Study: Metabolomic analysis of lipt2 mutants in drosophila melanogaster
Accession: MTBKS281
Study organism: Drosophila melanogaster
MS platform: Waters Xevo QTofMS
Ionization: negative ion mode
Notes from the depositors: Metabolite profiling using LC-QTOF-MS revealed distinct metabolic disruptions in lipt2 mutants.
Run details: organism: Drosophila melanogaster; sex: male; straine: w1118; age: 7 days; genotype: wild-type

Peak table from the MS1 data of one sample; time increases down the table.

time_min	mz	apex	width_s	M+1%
9.44	613.840	5.1e0	7	-
9.44	234.979	5.1e0	4	-
9.45	114.054	4.1e0	2	-
9.45	103.039	3.0e0	8	-
9.45	188.096	2.0e0	8	-
9.47	119.036	2.3e1	7	-
9.47	118.930	2.0e1	3	-
9.47	131.948	9.7e0	4	-
9.48	157.997	2.8e1	12	-
9.48	132.944	2.8e1	5	-
9.48	227.076	2.0e0	6	-
9.51	112.985	2.6e1	20	-
9.51	89.022	1.7e1	13	-
9.51	142.021	1.4e1	11	-
9.52	182.046	3.4e1	6	-
9.52	161.081	9.1e0	8	-
9.52	144.727	2.0e0	7	-
9.53	184.066	1.1e1	4	-
9.54	169.049	1.6e1	20	-
9.54	202.988	1.5e1	6	-
9.54	156.079	1.2e1	6	-
9.54	224.978	5.1e0	8	-
9.55	117.022	6.1e0	5	-
9.56	132.947	3.3e1	28	-
9.56	134.944	1.7e1	20	-
9.56	151.038	1.2e1	14	-
9.56	120.926	1.0e1	15	-
9.58	219.049	1.1e1	8	-
9.58	101.027	5.1e0	5	-
9.59	150.054	4.1e0	6	-
9.60	108.904	2.5e1	14	-
9.60	116.970	2.2e1	4	-
9.61	87.046	1.4e1	20	-
9.61	125.041	8.0e0	4	-
9.61	94.927	6.7e0	14	-
9.62	118.969	1.4e1	6	-
9.62	197.812	1.3e1	5	-
9.63	336.970	7.0e0	10	-
9.63	96.960	6.1e0	7	-
9.65	157.993	2.5e1	11	-
9.65	89.027	2.1e1	30	-
9.66	128.959	3.7e1	24	-
9.66	119.034	2.8e1	16	-
9.66	143.067	1.1e1	6	-
9.66	101.933	6.1e0	10	-
9.67	142.018	1.8e1	14	-
9.67	239.000	1.3e1	14	-
9.67	92.932	9.1e0	8	-
9.67	160.938	8.7e0	7	-
9.67	103.043	3.3e0	11	-
9.68	116.928	1.0e1	13	-
9.68	85.031	3.1e0	8	-
9.69	187.059	3.1e1	7	-
9.69	116.976	2.1e1	8	-
9.69	254.975	1.0e1	6	-
9.69	434.960	4.1e0	8	-
9.69	102.056	2.0e0	10	-
9.70	60.019	9.1e0	20	-
9.70	114.054	5.1e0	8	-
9.70	379.047	4.9e0	6	-
9.72	129.052	2.0e0	6	-
9.73	169.048	1.6e1	11	-
9.73	202.986	1.3e1	6	-
9.74	142.022	1.8e1	4	-
9.74	87.011	9.1e0	6	-
9.74	128.010	7.1e0	7	-
9.76	112.897	6.1e0	13	-
9.76	60.022	4.1e0	6	-
9.79	195.816	9.1e0	7	-
9.79	94.930	7.1e0	7	-
9.80	157.996	3.1e1	57	-
9.80	426.015	1.8e1	11	-
9.82	188.090	8.1e0	6	-
9.82	115.044	5.1e0	6	-
9.82	101.933	4.6e0	10	-
9.83	181.072	2.8e1	20	-
9.83	110.900	2.1e1	17	-
9.83	102.958	1.2e1	15	-
9.83	118.970	1.0e1	3	-
9.83	352.952	7.1e0	12	-
9.83	103.045	4.1e0	5	-
9.83	201.104	2.0e0	3	-
9.84	128.963	3.2e1	5	-
9.84	96.962	7.4e0	11	-
9.86	83.021	4.1e0	3	-
9.86	308.947	2.0e0	11	-
9.87	202.095	1.6e1	4	-
9.87	191.093	1.3e1	6	-
9.87	120.928	1.2e1	11	-
9.88	108.901	2.4e1	8	-
9.88	92.927	1.0e1	10	-
9.89	116.929	1.0e1	5	-
9.89	158.368	4.1e0	5	-
9.90	202.986	1.1e1	7	-
9.90	60.021	9.1e0	3	-
9.90	253.080	7.1e0	5	-
9.90	150.058	3.0e0	8	-
9.93	112.983	2.5e1	8	-
9.93	199.801	4.1e0	6	-
9.93	117.018	4.1e0	4	-
9.94	200.101	1.6e1	11	-
9.95	108.905	2.2e1	6	-
9.95	142.018	2.0e1	11	-
9.95	87.045	1.0e1	6	-
9.95	242.966	4.1e0	6	-
9.95	253.059	4.1e0	3	-
9.96	197.817	7.7e0	5	-
9.96	184.067	5.6e0	8	-
9.96	201.023	4.1e0	4	-
9.97	60.174	4.1e0	5	-
9.97	128.040	3.7e0	6	-
9.98	134.894	1.0e1	7	-
9.98	125.047	7.1e0	5	-
10.00	94.923	6.1e0	6	-
10.01	173.081	3.6e1	12	-
10.01	144.973	1.4e1	20	-
10.02	110.898	2.6e1	6	-
10.02	85.027	4.1e0	4	-
10.03	202.093	1.0e1	14	-
10.03	155.073	9.5e0	4	-
10.03	280.120	7.8e0	4	-
10.04	254.964	1.0e1	6	-
10.04	101.057	5.1e0	5	-
10.04	115.075	4.7e0	7	-
10.05	229.000	4.1e0	7	-
10.07	100.935	3.4e1	36	-
10.07	119.033	2.6e1	8	-
10.08	74.942	8.1e0	16	-
10.08	187.009	4.1e0	7	-
10.08	100.048	3.0e0	4	-
10.09	108.903	2.3e1	11	-
10.09	131.945	7.1e0	8	-
10.09	101.027	5.1e0	6	-
10.09	412.885	2.0e0	6	-
10.10	128.959	3.3e1	16	-
10.10	60.018	1.2e1	9	-
10.10	191.088	7.1e0	8	-
10.11	187.060	2.5e1	5	-
10.11	217.048	1.9e1	6	-
10.11	110.902	9.7e0	5	-
10.11	169.048	5.1e0	5	-
10.11	143.983	4.1e0	4	-
10.12	217.000	3.7e1	5	-
10.12	142.022	2.0e1	14	-
10.12	426.015	9.1e0	5	-
10.12	195.816	9.1e0	13	-
10.14	118.933	2.4e1	9	-
10.14	87.047	1.2e1	27	-
10.14	336.965	7.0e0	8	-
10.14	112.891	6.1e0	6	-
10.14	131.035	4.1e0	6	-
10.15	144.033	5.1e0	8	-
10.15	131.949	4.1e0	14	-
10.16	102.960	9.5e0	4	-
10.16	341.114	4.1e0	7	-
10.16	71.052	2.0e0	4	-
10.17	134.941	1.7e1	8	-
10.17	352.943	1.1e1	6	-
10.17	82.972	3.0e0	4	-
10.18	217.051	1.7e1	4	-
10.21	151.037	4.1e0	6	-
10.22	181.071	3.4e1	22	-
10.22	217.004	3.4e1	9	-
10.22	157.990	2.3e1	6	-
10.22	92.928	1.1e1	6	-
10.23	119.035	2.8e1	44	-
10.23	102.954	1.6e1	12	-
10.23	87.008	7.4e0	8	-
10.23	129.008	5.1e0	5	-
10.24	131.944	3.0e0	5	-
10.25	426.030	7.3e0	10	-
10.25	320.999	5.1e0	5	-
10.25	115.075	5.1e0	8	-
10.27	61.991	2.0e0	8	-
10.28	143.030	1.7e1	8	-
10.28	224.982	9.3e0	9	-
10.28	105.018	4.1e0	7	-
10.30	116.928	1.2e1	10	-
10.30	120.930	1.0e1	3	-
10.30	426.022	9.8e0	7	-
10.31	144.971	1.4e1	10	-
10.31	202.985	1.2e1	10	-
10.31	134.891	8.2e0	19	-
10.33	142.019	2.3e1	36	-
10.35	130.942	2.9e1	8	-
10.35	230.875	2.0e0	6	-
10.36	101.934	7.1e0	16	-
10.37	103.039	5.0e0	8	-
10.38	336.970	8.1e0	5	-
10.39	217.001	3.1e1	5	-
10.40	125.045	7.2e0	7	-
10.42	118.967	8.1e0	8	-
10.42	101.059	5.1e0	5	-
10.43	121.034	1.3e1	5	-
10.43	169.046	1.0e1	5	-
10.43	60.016	7.1e0	15	-
10.43	171.066	7.1e0	4	-
10.44	132.944	2.9e1	6	-
10.44	195.812	8.1e0	6	-
10.44	131.070	4.1e0	5	-
10.45	155.078	1.0e1	5	-
10.45	129.087	8.1e0	10	-
10.45	192.953	3.0e0	7	-
10.46	74.941	8.9e0	18	-
10.46	99.044	8.7e0	9	-
10.46	240.953	6.1e0	8	-
10.47	202.096	1.0e1	8	-
10.47	182.828	3.0e0	2	-
10.49	197.806	1.1e1	11	-
10.49	112.897	5.1e0	6	-
10.49	257.088	2.0e0	4	-
10.49	222.077	2.0e0	6	-
10.51	186.112	3.0e1	5	-
10.51	142.016	1.4e1	4	-
10.51	101.058	6.1e0	4	-
10.52	112.987	2.5e1	35	-
10.53	121.029	1.7e1	8	-
10.53	200.099	1.4e1	6	-
10.53	434.932	4.1e0	4	-
10.54	143.070	7.9e0	10	-
10.56	116.972	3.1e1	31	-
10.56	119.034	2.3e1	6	-
10.56	233.163	2.0e0	4	-
10.57	92.929	1.4e1	5	-
10.57	219.047	6.1e0	8	-
10.57	298.910	2.0e0	4	-
10.58	217.003	3.2e1	5	-
10.59	192.961	4.1e0	6	-
10.59	135.889	3.0e0	4	-
10.60	96.960	7.1e0	10	-
10.60	160.937	5.9e0	3	-
10.60	282.129	5.1e0	5	-
10.60	131.069	4.0e0	5	-
10.61	120.929	1.1e1	10	-
10.61	104.953	9.1e0	3	-
10.63	108.901	2.4e1	38	-
10.63	352.939	8.1e0	3	-
10.64	118.970	1.2e1	10	-
10.64	87.045	1.0e1	9	-
10.64	116.932	5.1e0	6	-
10.65	244.157	1.3e1	4	-
10.66	179.042	2.0e0	6	-
10.67	101.061	9.1e0	10	-
10.67	131.076	7.1e0	8	-
10.68	99.048	8.1e0	5	-
10.68	426.006	4.1e0	5	-
10.70	191.093	8.1e0	5	-
10.70	61.017	3.0e0	7	-
10.72	118.932	2.3e1	20	-
10.72	579.038	1.8e1	7	-
10.72	144.973	1.3e1	8	-
10.72	125.048	1.1e1	7	-
10.72	104.953	7.1e0	8	-
10.72	282.938	2.0e0	4	-
10.73	181.069	3.6e1	29	-
10.73	87.044	1.2e1	11	-
10.73	114.056	5.1e0	8	-
10.73	188.974	3.0e0	4	-
10.74	89.024	2.7e1	20	-
10.75	142.020	2.1e1	9	-
10.75	227.090	9.1e0	6	-
10.77	154.086	1.9e1	6	-
10.77	120.927	1.2e1	14	-
10.78	108.901	2.4e1	38	-
10.78	110.901	2.3e1	15	-
10.78	120.930	1.0e1	6	-
10.78	116.927	7.1e0	4	-
10.78	98.947	4.8e0	8	-
10.78	103.036	4.1e0	10	-
10.78	120.045	3.0e0	7	-
10.79	143.984	5.1e0	8	-
10.79	101.932	5.1e0	6	-
10.81	238.991	1.2e1	11	-
10.81	352.949	9.1e0	4	-
10.82	217.002	3.1e1	8	-
10.82	60.020	1.2e1	24	-
10.82	99.043	7.1e0	6	-
10.82	161.081	7.1e0	3	-
10.84	132.945	2.9e1	7	-
10.84	117.051	3.0e0	4	-
10.85	92.928	1.2e1	15	-
10.86	157.996	2.5e1	14	-
10.86	99.048	6.1e0	9	-
10.87	336.967	8.1e0	15	-
10.87	138.020	8.1e0	10	-
10.87	191.099	8.1e0	10	-
10.87	241.068	7.0e0	3	-
10.87	240.954	5.1e0	5	-
10.88	116.975	2.7e1	9	-
10.88	134.945	1.5e1	7	-
10.88	144.972	1.1e1	3	-
10.88	201.112	3.0e0	8	-
10.89	202.096	1.2e1	13	-
10.89	112.899	4.1e0	10	-
10.91	155.074	2.4e1	10	-
10.92	121.028	3.2e1	8	-
10.92	173.079	2.6e1	6	-
10.92	118.930	2.4e1	17	-
10.92	219.041	1.2e1	4	-
10.94	114.057	4.1e0	8	-
10.95	217.006	2.5e1	8	-
10.95	87.011	1.1e1	14	-
10.95	120.931	8.1e0	5	-
10.95	125.043	4.1e0	6	-
10.95	124.046	4.1e0	4	-
10.98	195.812	1.3e1	9	-
10.98	336.979	9.0e0	7	-
10.98	122.040	5.1e0	3	-
10.98	117.063	3.0e0	4	-
10.98	131.033	2.0e0	5	-
10.99	87.048	1.1e1	13	-
10.99	154.086	1.1e1	9	-
11.00	157.995	3.0e1	27	-
11.00	202.091	1.5e1	6	-
11.01	217.049	2.1e1	8	-
11.02	99.043	7.1e0	9	-
11.03	87.042	1.8e1	4	-
11.03	110.899	1.6e1	8	-
11.03	125.049	7.1e0	6	-
11.03	105.016	5.0e0	6	-
11.05	134.894	1.7e1	7	-
11.05	142.020	1.6e1	11	-
11.05	60.017	7.1e0	15	-
11.06	144.973	1.3e1	7	-
11.06	102.957	1.3e1	34	-
11.06	160.935	7.1e0	5	-
11.06	128.032	3.0e0	6	-
11.07	182.846	2.8e0	4	-
11.08	101.063	7.1e0	10	-
11.08	117.022	6.1e0	8	-
11.08	85.027	4.0e0	5	-
11.09	129.057	3.2e1	4	-
11.09	352.955	8.1e0	5	-
11.09	96.964	7.1e0	4	-
11.10	104.957	9.1e0	7	-
11.10	73.031	6.1e0	4	-
11.10	112.904	5.1e0	4	-
11.10	153.869	5.1e0	12	-
11.10	161.082	4.4e0	4	-
11.13	108.900	2.7e1	34	-
11.13	162.986	2.0e1	4	-
11.13	125.041	1.0e1	6	-
11.13	101.059	5.1e0	6	-
11.13	183.068	3.0e0	4	-
11.14	282.130	2.5e1	6	-
11.14	169.050	9.4e0	5	-
11.14	198.961	2.0e0	6	-
11.15	181.074	3.4e1	13	-
11.15	217.004	2.2e1	13	-
11.15	142.019	1.8e1	13	-
11.15	184.067	8.1e0	5	-
11.16	131.940	7.1e0	4	-
11.16	94.924	6.1e0	11	-
11.16	328.904	4.1e0	3	-
11.17	92.929	1.4e1	10	-
11.19	119.035	2.8e1	22	-
11.19	121.028	1.0e1	7	-
11.19	192.961	3.0e0	6	-
11.20	120.926	8.3e0	8	-
11.20	116.932	8.0e0	6	-
11.20	145.062	4.5e0	5	-
11.21	175.097	1.6e1	6	-
11.21	131.944	9.1e0	5	-
11.21	241.090	4.1e0	5	-
11.22	144.069	2.2e1	6	-
11.22	141.231	3.0e0	4	-
11.23	87.045	1.0e1	6	-
11.23	169.047	8.8e0	5	-
11.23	60.020	8.1e0	17	-
11.23	80.921	2.0e0	4	-
11.24	120.931	1.3e1	4	-
11.24	154.088	9.5e0	8	-
11.24	173.083	7.1e0	14	-
11.24	274.126	5.1e0	3	-
11.26	61.023	3.0e0	3	-
11.26	284.904	3.0e0	5	-
11.27	160.934	1.2e1	8	-
11.28	112.986	3.0e1	62	-
11.28	104.954	6.4e0	6	-
11.29	165.018	2.2e1	4	-
11.29	143.034	1.6e1	13	-
11.29	87.008	9.1e0	15	-
11.29	282.126	8.1e0	4	-
11.30	134.943	1.6e1	20	-
11.33	132.946	3.2e1	8	-
11.33	200.099	2.0e1	28	-
11.33	201.805	3.0e0	7	-
11.33	80.978	3.0e0	10	-
11.34	74.941	1.0e1	20	-
11.35	184.066	1.1e1	10	-
11.36	116.973	2.4e1	28	-
11.36	120.928	9.1e0	10	-
11.36	92.927	8.1e0	5	-
11.36	130.063	5.1e0	4	-
11.36	101.928	5.1e0	5	-
11.37	199.806	2.2e1	12	-
11.37	110.898	1.7e1	10	-
11.37	165.023	9.8e0	4	-
11.37	116.927	7.1e0	6	-
11.37	182.988	6.1e0	6	-
